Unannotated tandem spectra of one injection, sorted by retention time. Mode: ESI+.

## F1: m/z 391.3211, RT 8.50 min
95.0526: 3, 105.0685: 7, 107.0786: 11, 109.1032: 3, 113.1308: 9, 149.0269: 17, 167.0426: 19, 171.1214: 3, 275.2288: 2, 279.3184: 3, 303.2658: 8, 349.2125: 14, 357.3391: 9, 373.3248: 7, 374.3531: 11, 389.2098: 6, 389.3080: 6, 391.3167: 100

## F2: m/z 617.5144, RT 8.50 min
119.0875: 5, 122.1038: 5, 135.1207: 8, 151.1194: 5, 177.0978: 5, 177.1672: 6, 179.1353: 6, 185.1091: 6, 216.0542: 6, 235.1049: 5, 259.1815: 9, 279.1902: 5, 286.2346: 5, 311.2551: 5, 317.1875: 7, 320.2383: 6, 323.2136: 5, 329.3224: 6, 335.2979: 5, 339.2786: 6, 403.3222: 5, 446.4225: 6, 506.3770: 5, 598.4244: 5, 600.5120: 5, 603.4117: 7, 615.4788: 20, 617.5083: 100

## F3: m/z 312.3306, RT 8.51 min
149.0649: 20, 165.1286: 22, 166.0822: 16, 182.1991: 5, 189.1108: 15, 194.1230: 18, 207.1675: 21, 257.1613: 12, 293.2112: 15, 293.2367: 11, 293.2790: 23, 310.1360: 8, 310.2079: 12, 310.3163: 34, 312.3295: 100

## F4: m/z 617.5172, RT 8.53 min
95.0822: 12, 109.0688: 11, 112.0794: 13, 215.1830: 12, 233.2225: 11, 239.1875: 12, 246.1928: 8, 259.2047: 8, 273.2012: 8, 275.2682: 10, 311.2603: 8, 318.2109: 10, 321.2805: 11, 343.2902: 9, 359.3695: 9, 382.2101: 8, 397.2184: 10, 401.3726: 11, 427.3404: 15, 487.4096: 16, 519.4529: 18, 520.4494: 12, 599.4864: 9, 601.4621: 12, 614.4521: 16, 615.4222: 18, 615.4613: 37, 617.5197: 100

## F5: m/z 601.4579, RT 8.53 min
113.0483: 22, 135.1101: 21, 137.1382: 17, 172.0845: 14, 173.1026: 16, 177.0735: 13, 183.0836: 16, 242.2061: 45, 244.1272: 19, 255.2384: 16, 261.0235: 16, 266.2470: 16, 281.2349: 14, 289.1675: 14, 295.1262: 14, 302.2118: 16, 311.2340: 14, 321.2407: 15, 423.3584: 16, 425.3409: 15, 442.3072: 14, 527.2336: 16, 563.4713: 23, 580.4689: 15, 583.4749: 17, 599.3979: 29, 599.4340: 15, 601.4524: 100

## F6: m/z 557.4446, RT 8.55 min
93.0741: 57, 101.0928: 59, 115.1078: 66, 183.1279: 56, 183.2020: 60, 189.1494: 51, 199.1480: 57, 221.1532: 59, 254.2743: 73, 261.1104: 72, 267.2267: 46, 273.1882: 51, 300.2493: 72, 337.1106: 41, 341.3029: 40, 356.2422: 59, 386.3936: 66, 399.3174: 43, 409.0182: 51, 412.3362: 41, 425.3093: 45, 436.4633: 66, 537.3777: 100, 539.4049: 76, 551.1418: 37, 555.4239: 77, 555.4872: 51, 555.5407: 51

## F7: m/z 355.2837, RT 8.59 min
91.0511: 12, 175.1596: 8, 293.2840: 9, 306.7998: 4, 341.2391: 3, 342.8868: 2, 353.2711: 2, 355.2840: 100

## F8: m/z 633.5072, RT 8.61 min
137.1320: 25, 156.1053: 21, 217.1879: 23, 251.2248: 27, 257.1915: 25, 263.2341: 34, 275.1949: 100, 276.2107: 28, 277.2066: 24, 280.2346: 25, 337.2714: 52, 339.2850: 86, 349.2075: 44, 349.2339: 38, 350.2405: 26, 353.2742: 63, 418.2326: 21, 599.4926: 22, 613.4458: 35, 613.4831: 44, 614.5012: 25, 615.5004: 92, 616.4441: 32, 616.4997: 41, 617.5120: 45, 631.4092: 27, 631.4767: 94, 633.5005: 60

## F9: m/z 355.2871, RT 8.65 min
97.1035: 98, 109.0891: 70, 159.0824: 83, 187.1524: 88, 209.1954: 75, 222.0494: 78, 318.3360: 62, 336.2103: 81, 353.2568: 100, 353.3371: 100

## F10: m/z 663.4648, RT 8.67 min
95.0857: 11, 135.1145: 8, 153.0805: 9, 187.0849: 12, 191.1846: 11, 232.1915: 9, 233.0571: 9, 311.2384: 10, 327.0705: 23, 328.0800: 13, 365.1371: 11, 383.0859: 10, 383.1450: 29, 384.1483: 12, 439.1678: 10, 439.2088: 33, 440.1592: 11, 440.1981: 26, 440.2223: 19, 495.2641: 84, 496.2703: 27, 551.3224: 80, 552.3246: 13, 607.3932: 38, 649.5137: 10, 661.4715: 13, 661.5562: 11, 663.4560: 100

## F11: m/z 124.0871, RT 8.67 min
123.0905: 9, 124.0665: 16, 124.0870: 100

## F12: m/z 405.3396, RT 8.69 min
105.0329: 61, 147.1179: 70, 163.0579: 90, 163.0820: 79, 195.1143: 21, 203.1560: 100, 204.1774: 69, 243.2045: 50, 255.1738: 69, 260.1655: 61, 267.1662: 79, 317.2459: 47, 320.1850: 54, 367.3409: 66, 385.2874: 70, 385.3528: 47, 389.3419: 19, 403.3326: 70, 403.4144: 61

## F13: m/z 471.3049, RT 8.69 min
163.1113: 22, 411.2955: 17, 427.3237: 9, 435.4706: 8, 451.4756: 17, 453.3426: 13, 469.2995: 11, 469.3367: 32, 469.3731: 32, 469.4267: 15, 471.2980: 100

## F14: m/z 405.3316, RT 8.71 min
106.0787: 73, 150.1426: 49, 163.0771: 100, 171.1366: 77, 174.1130: 45, 189.1622: 52, 191.0850: 66, 193.1850: 60, 254.2404: 21, 267.1724: 60, 275.1323: 87, 283.2410: 58, 293.1050: 13, 294.0791: 23, 295.1155: 16, 317.2865: 46, 360.2832: 43, 399.8975: 15, 403.2955: 46, 403.3348: 56, 403.3657: 58

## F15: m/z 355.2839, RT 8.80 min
209.2232: 81, 214.1534: 99, 217.0740: 47, 217.1635: 62, 237.1347: 81, 258.1848: 55, 337.2425: 62, 353.2909: 87, 353.3192: 100

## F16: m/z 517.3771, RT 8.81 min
97.0551: 26, 149.0581: 22, 176.1514: 21, 229.1469: 26, 233.0712: 19, 233.1183: 83, 234.0935: 21, 234.1263: 18, 235.1341: 62, 237.1516: 12, 251.1258: 26, 253.0966: 28, 253.1619: 17, 308.2122: 22, 321.2754: 5, 347.1824: 17, 360.2595: 17, 410.0862: 8, 418.3869: 5, 515.3483: 23, 515.4059: 55, 517.3826: 100

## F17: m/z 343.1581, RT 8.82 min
95.0887: 7, 105.0336: 13, 151.1193: 6, 163.0234: 6, 163.0777: 100, 164.0813: 23, 284.2527: 7, 306.7787: 4, 312.2836: 5, 341.2338: 12, 341.3824: 8

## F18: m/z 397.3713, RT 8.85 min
83.0895: 5, 89.0574: 6, 95.0845: 7, 109.1044: 5, 125.1248: 5, 133.1014: 5, 155.1425: 5, 159.0519: 7, 167.0721: 5, 169.1583: 5, 188.1539: 5, 193.1940: 5, 197.1958: 12, 218.1995: 4, 291.2764: 12, 291.3088: 5, 292.3166: 9, 309.1916: 6, 309.2209: 7, 309.2644: 16, 309.3157: 100, 310.2650: 5, 310.3190: 27, 327.2888: 5, 377.2961: 5, 377.3770: 4, 379.3372: 5, 395.3680: 20

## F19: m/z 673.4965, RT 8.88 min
121.0666: 14, 149.0792: 12, 153.1020: 13, 178.0887: 12, 230.0507: 11, 235.1198: 11, 241.1312: 11, 263.1963: 10, 279.1554: 14, 283.2840: 12, 294.2223: 12, 301.0800: 10, 318.2331: 12, 321.2495: 13, 335.2194: 15, 361.2086: 9, 372.3056: 10, 375.2700: 12, 419.2482: 11, 435.3202: 18, 519.3677: 11, 545.4188: 10, 583.3974: 14, 653.4783: 16, 654.4876: 12, 671.4895: 47, 671.5370: 11, 673.5026: 100

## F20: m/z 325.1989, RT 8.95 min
288.1990: 2, 298.3683: 3, 325.2015: 100

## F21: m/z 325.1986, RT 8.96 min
121.0927: 6, 269.1428: 7, 279.9297: 13, 293.1569: 6, 307.2568: 6, 309.1872: 6, 323.1328: 3, 325.2003: 100

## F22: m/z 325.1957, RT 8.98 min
95.0926: 4, 125.0968: 8, 163.0694: 9, 182.1149: 12, 200.1432: 9, 323.1506: 10, 325.1989: 100

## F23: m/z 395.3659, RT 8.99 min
98.9873: 29, 105.0765: 20, 109.0862: 20, 125.1367: 33, 139.1422: 26, 145.1117: 21, 153.0804: 14, 159.1120: 23, 179.1763: 18, 183.1503: 23, 183.1711: 8, 187.1493: 25, 253.1888: 11, 297.2444: 7, 309.2309: 11, 309.3168: 33, 310.2938: 29, 315.3045: 28, 325.2886: 13, 335.2712: 16, 337.0865: 14, 377.2393: 13, 377.3263: 25, 378.2161: 10, 379.4094: 13, 393.3206: 31, 393.3604: 12, 395.3680: 100

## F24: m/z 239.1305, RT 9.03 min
105.0305: 24, 117.0773: 7, 151.1064: 8, 160.0792: 5, 163.0452: 15, 163.0765: 100, 164.0603: 6, 164.0798: 5, 181.1294: 9

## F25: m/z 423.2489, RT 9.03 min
109.1040: 14, 110.1255: 12, 111.0834: 21, 162.9799: 26, 177.1678: 18, 180.9918: 100, 181.0227: 14, 182.9842: 15, 187.0947: 12, 193.1565: 12, 198.9637: 9, 205.1692: 15, 219.1947: 16, 237.0489: 10, 245.2303: 10, 246.1888: 11, 283.2445: 9, 293.1226: 30, 294.1068: 14, 297.2326: 10, 311.1313: 18, 315.2087: 17, 365.3232: 13, 367.2007: 22, 368.2006: 19, 386.3636: 16, 406.4117: 21, 421.3646: 38

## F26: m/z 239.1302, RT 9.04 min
97.0658: 15, 105.0342: 11, 106.0402: 15, 117.0940: 8, 143.9828: 8, 163.0491: 27, 163.0757: 100, 164.0725: 23, 181.1065: 5, 193.0861: 8, 239.1322: 7

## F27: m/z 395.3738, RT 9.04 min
83.0768: 30, 93.0726: 24, 133.0756: 24, 133.0982: 25, 145.1078: 8, 147.1154: 24, 155.0859: 26, 155.1836: 36, 159.1028: 35, 170.0903: 16, 173.1260: 30, 173.1447: 28, 195.1191: 5, 213.1621: 10, 227.1837: 16, 228.1494: 14, 309.3147: 100, 354.3466: 24, 377.3108: 17, 379.3914: 21, 393.3047: 26, 393.3492: 43, 393.3917: 23

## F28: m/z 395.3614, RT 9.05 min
112.1228: 19, 133.0977: 28, 139.1432: 49, 145.1002: 15, 157.0836: 18, 165.1600: 25, 187.1456: 14, 191.1804: 16, 195.0756: 23, 195.1170: 17, 199.1526: 21, 201.1491: 15, 239.2515: 20, 243.2124: 17, 253.1911: 19, 256.2112: 14, 261.2609: 19, 287.2639: 17, 308.2306: 18, 309.2919: 13, 312.9819: 19, 375.2974: 23, 377.2285: 26, 377.3296: 21, 378.2960: 30, 393.2913: 19, 393.3531: 17, 395.3582: 100

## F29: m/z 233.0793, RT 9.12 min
232.1909: 12, 233.0095: 12, 233.0787: 100

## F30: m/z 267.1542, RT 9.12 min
160.9470: 15, 237.1844: 12, 249.0958: 9, 249.1404: 11, 251.1974: 6, 267.1523: 100

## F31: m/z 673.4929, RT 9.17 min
163.1523: 39, 267.1167: 33, 283.1702: 32, 283.2340: 34, 318.2400: 34, 331.1582: 43, 335.2152: 44, 339.2639: 59, 365.1137: 32, 373.2181: 41, 452.2615: 33, 452.2821: 35, 521.3833: 35, 543.3799: 34, 548.3848: 41, 557.0923: 46, 571.4230: 37, 575.4128: 33, 585.3561: 57, 585.4186: 100, 615.4985: 43, 616.5056: 37, 632.5208: 34, 633.5026: 43, 655.4749: 62, 655.5087: 63, 656.5093: 41, 671.4838: 74

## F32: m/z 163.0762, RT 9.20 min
105.0420: 18, 163.0735: 100

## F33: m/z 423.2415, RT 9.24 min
112.0568: 17, 121.0744: 15, 133.1055: 17, 139.1072: 10, 149.1289: 13, 152.9921: 14, 162.9654: 13, 162.9848: 40, 177.1664: 13, 180.9913: 100, 198.9992: 29, 203.1669: 17, 205.1988: 18, 207.1795: 18, 217.1968: 17, 236.9923: 27, 239.1552: 14, 275.2369: 16, 293.0890: 29, 311.1126: 30, 349.1714: 30, 367.1839: 25, 368.1900: 11, 380.3412: 15, 387.3841: 16, 405.2465: 12, 405.4158: 13, 421.3261: 11

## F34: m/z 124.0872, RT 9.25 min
123.0957: 2, 123.9618: 2, 124.0634: 19, 124.0862: 100, 124.1425: 1

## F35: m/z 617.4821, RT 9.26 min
91.0529: 48, 107.0882: 44, 108.0759: 50, 125.1010: 40, 131.0804: 68, 137.1325: 43, 159.1070: 67, 173.1383: 43, 175.1451: 40, 235.2389: 75, 236.1604: 43, 243.2149: 100, 247.1927: 56, 259.2339: 41, 263.2427: 54, 279.2409: 40, 299.2014: 49, 335.2637: 59, 387.3658: 45, 417.3072: 42, 459.4248: 49, 491.3860: 40, 599.5008: 42, 600.3887: 42, 601.4887: 45, 614.4271: 55, 615.4434: 44, 615.4971: 64

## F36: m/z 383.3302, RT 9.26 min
85.0944: 19, 111.1175: 16, 122.1085: 24, 159.1167: 14, 175.1080: 14, 177.1576: 10, 187.0944: 16, 197.1220: 15, 239.1710: 10, 247.2213: 12, 267.2631: 9, 283.2363: 12, 298.2609: 10, 321.3155: 16, 363.2895: 17, 365.3363: 12, 381.1846: 8, 381.2926: 12, 383.3271: 100

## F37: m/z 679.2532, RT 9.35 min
109.0953: 9, 135.0724: 8, 145.1018: 7, 221.1232: 7, 223.1370: 7, 228.1008: 7, 283.2135: 8, 283.2527: 15, 284.2669: 7, 291.2143: 7, 337.0297: 9, 337.1034: 77, 338.1083: 15, 365.0700: 13, 365.1396: 100, 366.1425: 30, 398.1720: 7, 477.3921: 7, 513.4361: 7, 536.3500: 8, 560.3704: 6, 626.5547: 7, 675.5170: 16, 676.5290: 25, 676.6013: 18, 677.5319: 13, 677.5737: 8, 677.6246: 8

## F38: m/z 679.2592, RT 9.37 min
166.0901: 9, 187.1192: 8, 211.0462: 7, 282.1502: 8, 283.2632: 38, 284.2692: 16, 291.1830: 9, 337.0414: 10, 337.1092: 42, 338.0552: 8, 338.1042: 23, 345.0838: 8, 365.1368: 100, 366.1188: 12, 366.1471: 21, 367.2213: 8, 427.2634: 8, 434.3067: 11, 479.3712: 8, 560.4135: 12, 561.3713: 9, 660.5895: 8, 675.5108: 19, 676.5289: 52, 676.6027: 11, 677.4832: 13, 677.5356: 34, 677.6003: 8

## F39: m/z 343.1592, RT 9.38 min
105.0347: 67, 163.0278: 17, 163.0724: 100, 164.0646: 18, 165.2138: 5, 258.2554: 5, 307.1220: 11, 307.2001: 10, 341.1815: 11, 341.3098: 10

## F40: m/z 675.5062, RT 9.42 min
207.1073: 6, 209.1123: 6, 209.1582: 4, 211.0551: 6, 217.2129: 4, 223.1343: 4, 279.2337: 4, 283.2672: 24, 284.2760: 6, 337.1048: 16, 339.2987: 7, 365.0879: 11, 365.1232: 13, 419.2753: 4, 420.2872: 5, 473.2842: 5, 475.3592: 4, 545.3525: 12, 545.3904: 20, 546.3954: 5, 559.3873: 7, 560.3655: 5, 561.4296: 4, 657.4268: 4, 657.5100: 6, 658.4544: 4, 673.4659: 7, 675.5143: 100

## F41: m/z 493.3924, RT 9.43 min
110.1070: 83, 167.1292: 47, 173.1125: 58, 203.1835: 52, 269.1206: 42, 277.2573: 69, 289.2059: 56, 291.0530: 43, 323.3344: 27, 354.8020: 41, 381.2130: 47, 381.2490: 100, 383.3250: 75, 420.3651: 67, 475.3179: 58, 475.3633: 74, 477.3168: 53, 491.4074: 41

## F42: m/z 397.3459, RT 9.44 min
95.0874: 3, 137.1293: 14, 157.1159: 6, 159.1175: 19, 171.1190: 11, 191.1333: 11, 215.1582: 9, 249.1237: 7, 263.2785: 10, 275.2527: 7, 299.1695: 7, 339.2501: 10, 339.3286: 10, 380.3524: 10, 395.3593: 20, 395.3884: 20, 397.3403: 100

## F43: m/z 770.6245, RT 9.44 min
81.0688: 9, 87.0487: 9, 115.0736: 9, 117.0909: 35, 157.1267: 12, 175.1315: 36, 195.1537: 10, 233.1717: 13, 250.2514: 11, 262.2549: 100, 263.2621: 29, 280.2768: 16, 291.2221: 12, 310.2844: 9, 389.1588: 9, 389.2646: 15, 572.4954: 11, 572.5365: 15, 573.5161: 10, 590.5441: 41, 591.5579: 24, 608.5616: 9, 621.4639: 9, 752.6002: 74, 753.6043: 21, 754.5931: 28, 767.5683: 11, 770.6203: 69

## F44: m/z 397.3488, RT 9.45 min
81.0677: 22, 86.1053: 16, 95.0861: 38, 109.1047: 18, 123.1107: 16, 138.1268: 17, 187.1496: 23, 199.1333: 10, 213.1765: 18, 233.2295: 14, 295.2949: 4, 395.3181: 10, 395.3727: 18, 397.3530: 100

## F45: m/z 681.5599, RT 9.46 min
177.1488: 3, 244.1167: 4, 284.2404: 3, 309.2829: 6, 321.2206: 4, 337.0649: 8, 337.1090: 33, 338.0977: 6, 338.1172: 7, 365.1370: 73, 365.8240: 4, 366.1387: 24, 595.6915: 3, 660.6504: 4, 678.5476: 7, 678.6000: 3, 679.5431: 7, 681.5645: 100

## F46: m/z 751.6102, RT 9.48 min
95.0839: 3, 173.1396: 2, 177.1163: 2, 205.1750: 3, 227.1324: 3, 227.1987: 6, 251.1962: 2, 262.2621: 4, 272.2603: 3, 283.2620: 9, 298.2463: 2, 309.2916: 5, 311.2843: 5, 330.2837: 2, 337.0970: 3, 397.3748: 3, 439.3615: 2, 469.2958: 2, 507.3608: 3, 539.3448: 3, 731.5679: 2, 747.6572: 3, 748.5814: 3, 748.6548: 6, 749.4739: 2, 749.5120: 2, 749.6259: 3, 751.6079: 100

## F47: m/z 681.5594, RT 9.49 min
104.0766: 3, 220.1822: 2, 239.1369: 2, 261.1122: 3, 272.7171: 2, 284.2670: 3, 305.1552: 2, 309.2690: 4, 313.2851: 3, 319.1687: 3, 337.0649: 8, 337.1042: 19, 338.0932: 4, 339.1303: 3, 364.9937: 3, 365.0589: 6, 365.1367: 48, 366.1435: 11, 367.1400: 4, 464.3951: 2, 485.2726: 3, 503.4078: 2, 569.3145: 2, 623.3739: 2, 665.5753: 2, 679.4754: 2, 679.5371: 7, 681.5617: 100

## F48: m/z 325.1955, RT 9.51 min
146.8176: 24, 181.1340: 73, 194.1328: 26, 273.2961: 41, 291.2094: 36, 309.1948: 77, 323.2019: 100, 323.2366: 50

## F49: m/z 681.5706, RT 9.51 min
81.8909: 2, 123.1201: 2, 205.1930: 2, 227.1442: 2, 241.2153: 2, 253.1111: 2, 284.2086: 3, 309.2616: 2, 337.0214: 2, 337.1105: 11, 365.0714: 3, 365.1382: 37, 366.1393: 19, 367.1325: 2, 367.3204: 2, 379.2158: 4, 380.2067: 2, 383.2293: 2, 401.2133: 2, 401.2618: 2, 419.3040: 2, 430.2919: 2, 445.2135: 2, 494.2691: 2, 551.3144: 2, 619.3996: 2, 679.5648: 3, 681.5649: 100

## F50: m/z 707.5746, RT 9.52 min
97.0673: 5, 115.0789: 14, 117.0925: 6, 151.1166: 8, 157.1374: 11, 162.1406: 5, 176.1436: 8, 179.1297: 6, 227.2078: 10, 273.2091: 5, 283.1934: 6, 283.2624: 25, 284.2689: 13, 285.2651: 6, 292.1480: 7, 309.2819: 5, 365.0692: 12, 365.1368: 73, 366.1432: 9, 367.1409: 7, 395.3858: 5, 411.3733: 6, 468.3977: 9, 520.3303: 6, 686.5968: 7, 704.5527: 5, 705.5613: 7, 707.5787: 100

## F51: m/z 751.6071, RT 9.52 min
98.0648: 4, 114.0966: 3, 115.0899: 3, 117.0913: 3, 177.1498: 3, 227.1427: 3, 233.1717: 4, 246.2292: 3, 255.2328: 4, 261.2077: 3, 283.2740: 3, 294.2027: 3, 310.2920: 3, 331.9357: 3, 340.2706: 2, 427.2747: 3, 438.1766: 3, 451.2417: 3, 470.3562: 3, 483.3738: 3, 508.3723: 3, 555.3425: 3, 563.4029: 4, 577.5024: 2, 713.5453: 3, 714.2072: 4, 748.6622: 6, 751.6093: 100

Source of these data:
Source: Homo sapiens
Instrument: maXis
This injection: extract: 80% methanol; treatment: decomposition of donor body outdoors; method: reverse phase C18, positive ESI, maXis II; clinical group: deceased; material: skin swab
Data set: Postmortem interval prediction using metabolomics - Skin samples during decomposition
